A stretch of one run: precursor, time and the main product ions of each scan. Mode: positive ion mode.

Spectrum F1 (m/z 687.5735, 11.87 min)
peak_mz:69.0310 intensity:113, peak_mz:83.0506 intensity:218, peak_mz:137.1022 intensity:49, peak_mz:139.1178 intensity:84, peak_mz:161.1078 intensity:108, peak_mz:203.1608 intensity:67, peak_mz:215.1582 intensity:83, peak_mz:255.2040 intensity:61, peak_mz:287.1475 intensity:60, peak_mz:293.1988 intensity:147, peak_mz:383.3543 intensity:51, peak_mz:395.3550 intensity:79, peak_mz:396.3648 intensity:61, peak_mz:621.5382 intensity:64, peak_mz:684.5003 intensity:117, peak_mz:685.4399 intensity:1000, peak_mz:685.5074 intensity:583, peak_mz:686.0076 intensity:235.

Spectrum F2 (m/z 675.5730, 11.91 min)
peak_mz:95.0519 intensity:59, peak_mz:109.0697 intensity:117, peak_mz:135.0880 intensity:108, peak_mz:147.0910 intensity:251, peak_mz:149.1059 intensity:98, peak_mz:161.1075 intensity:223, peak_mz:175.1258 intensity:118, peak_mz:189.1413 intensity:112, peak_mz:215.1593 intensity:61, peak_mz:217.1744 intensity:69, peak_mz:243.1934 intensity:79, peak_mz:257.2104 intensity:71, peak_mz:358.2982 intensity:156, peak_mz:383.3581 intensity:1000, peak_mz:384.3641 intensity:344, peak_mz:422.3004 intensity:375, peak_mz:614.5474 intensity:293, peak_mz:615.5498 intensity:110.

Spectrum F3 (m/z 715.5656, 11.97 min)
peak_mz:83.0500 intensity:21, peak_mz:97.0663 intensity:27, peak_mz:147.0890 intensity:28, peak_mz:255.1951 intensity:39, peak_mz:291.1810 intensity:30, peak_mz:309.1919 intensity:31, peak_mz:315.1816 intensity:659, peak_mz:316.1839 intensity:136, peak_mz:333.1920 intensity:124, peak_mz:349.1913 intensity:46, peak_mz:369.3439 intensity:45, peak_mz:651.5239 intensity:21, peak_mz:697.5541 intensity:61, peak_mz:698.5562 intensity:79, peak_mz:699.5687 intensity:28, peak_mz:712.5455 intensity:22, peak_mz:713.5510 intensity:93, peak_mz:715.5654 intensity:1000.

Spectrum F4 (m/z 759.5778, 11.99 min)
peak_mz:83.0488 intensity:20, peak_mz:95.0513 intensity:14, peak_mz:97.0681 intensity:15, peak_mz:147.0909 intensity:15, peak_mz:159.0910 intensity:14, peak_mz:255.1941 intensity:14, peak_mz:311.2609 intensity:21, peak_mz:349.1884 intensity:241, peak_mz:350.1934 intensity:29, peak_mz:383.3596 intensity:19, peak_mz:409.3759 intensity:16, peak_mz:535.3173 intensity:26, peak_mz:647.4492 intensity:125, peak_mz:648.4525 intensity:33, peak_mz:739.5716 intensity:12, peak_mz:756.6009 intensity:21, peak_mz:757.5776 intensity:372, peak_mz:759.5782 intensity:1000.

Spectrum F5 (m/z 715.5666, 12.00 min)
peak_mz:97.0678 intensity:26, peak_mz:107.0527 intensity:26, peak_mz:111.0879 intensity:24, peak_mz:255.1940 intensity:22, peak_mz:257.2063 intensity:25, peak_mz:291.1808 intensity:25, peak_mz:315.1823 intensity:437, peak_mz:316.1851 intensity:111, peak_mz:331.1733 intensity:47, peak_mz:333.1914 intensity:209, peak_mz:334.1956 intensity:40, peak_mz:349.1924 intensity:60, peak_mz:409.3761 intensity:36, peak_mz:697.5540 intensity:82, peak_mz:698.5580 intensity:44, peak_mz:699.5657 intensity:29, peak_mz:713.5568 intensity:99, peak_mz:715.5650 intensity:1000.

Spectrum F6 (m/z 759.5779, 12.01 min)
peak_mz:83.0510 intensity:18, peak_mz:97.0681 intensity:44, peak_mz:109.0682 intensity:16, peak_mz:149.1070 intensity:14, peak_mz:161.1055 intensity:21, peak_mz:255.1930 intensity:24, peak_mz:331.1760 intensity:17, peak_mz:349.1887 intensity:475, peak_mz:350.1894 intensity:92, peak_mz:351.1955 intensity:17, peak_mz:383.3637 intensity:21, peak_mz:389.2561 intensity:24, peak_mz:535.3202 intensity:39, peak_mz:647.4499 intensity:105, peak_mz:648.4578 intensity:45, peak_mz:756.6324 intensity:17, peak_mz:757.5793 intensity:557, peak_mz:759.5775 intensity:1000.

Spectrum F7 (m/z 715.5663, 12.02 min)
peak_mz:161.1066 intensity:43, peak_mz:215.1596 intensity:28, peak_mz:256.1934 intensity:29, peak_mz:291.1853 intensity:33, peak_mz:309.1947 intensity:49, peak_mz:311.2597 intensity:30, peak_mz:315.1807 intensity:547, peak_mz:316.1844 intensity:110, peak_mz:333.1918 intensity:201, peak_mz:334.1965 intensity:65, peak_mz:349.1872 intensity:111, peak_mz:350.1925 intensity:35, peak_mz:369.3393 intensity:38, peak_mz:697.5568 intensity:93, peak_mz:698.5612 intensity:57, peak_mz:699.5744 intensity:47, peak_mz:713.5395 intensity:91, peak_mz:715.5654 intensity:1000.

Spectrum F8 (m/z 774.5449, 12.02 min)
peak_mz:107.0539 intensity:99, peak_mz:120.9373 intensity:334, peak_mz:145.9698 intensity:112, peak_mz:163.9833 intensity:736, peak_mz:184.0500 intensity:116, peak_mz:203.1595 intensity:90, peak_mz:307.2856 intensity:253, peak_mz:365.2567 intensity:85, peak_mz:463.2161 intensity:172, peak_mz:611.5359 intensity:142, peak_mz:633.5185 intensity:346, peak_mz:634.5278 intensity:158, peak_mz:731.5028 intensity:1000, peak_mz:732.5038 intensity:517, peak_mz:733.5024 intensity:177, peak_mz:771.6308 intensity:280, peak_mz:772.5751 intensity:969, peak_mz:774.5453 intensity:918.

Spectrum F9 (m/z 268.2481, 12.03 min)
peak_mz:69.0323 intensity:103, peak_mz:83.0491 intensity:112, peak_mz:102.0978 intensity:91, peak_mz:184.1826 intensity:127, peak_mz:186.1999 intensity:767, peak_mz:226.2344 intensity:1000, peak_mz:227.2367 intensity:118, peak_mz:268.2443 intensity:156.

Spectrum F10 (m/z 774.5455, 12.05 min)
peak_mz:120.9365 intensity:250, peak_mz:145.9697 intensity:159, peak_mz:163.9835 intensity:629, peak_mz:184.0507 intensity:148, peak_mz:226.9338 intensity:148, peak_mz:307.2884 intensity:292, peak_mz:445.2649 intensity:79, peak_mz:463.2229 intensity:216, peak_mz:464.2146 intensity:65, peak_mz:631.4500 intensity:66, peak_mz:633.5278 intensity:483, peak_mz:634.5264 intensity:235, peak_mz:731.5004 intensity:812, peak_mz:732.5071 intensity:555, peak_mz:733.5108 intensity:159, peak_mz:771.6058 intensity:199, peak_mz:772.5711 intensity:710, peak_mz:774.5452 intensity:1000.

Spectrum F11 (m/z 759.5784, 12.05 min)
peak_mz:97.0688 intensity:22, peak_mz:349.1888 intensity:843, peak_mz:350.1926 intensity:148, peak_mz:351.1938 intensity:47, peak_mz:535.3216 intensity:27, peak_mz:647.4505 intensity:118, peak_mz:648.4535 intensity:44, peak_mz:757.5779 intensity:1000, peak_mz:759.5794 intensity:932.

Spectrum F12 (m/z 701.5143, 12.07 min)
peak_mz:97.0687 intensity:26, peak_mz:203.1586 intensity:29, peak_mz:226.9338 intensity:29, peak_mz:293.1224 intensity:1000, peak_mz:294.1248 intensity:163, peak_mz:311.2593 intensity:24, peak_mz:317.1599 intensity:80, peak_mz:359.2824 intensity:22, peak_mz:699.5366 intensity:58, peak_mz:701.5134 intensity:798.

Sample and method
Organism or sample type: Sarcophyton glaucum
Mass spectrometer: maXis
Run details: method: C18 reverse phase, ESI positive, maXis; latitude and longitude as deposited: 7.83 N, 134.52 E; material: soft coral crude extract; extract: dichloromethane-methanol (1:1); strain: S. glaucum clade F
Data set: Sarcophyton coral samples from Palau
Keywords: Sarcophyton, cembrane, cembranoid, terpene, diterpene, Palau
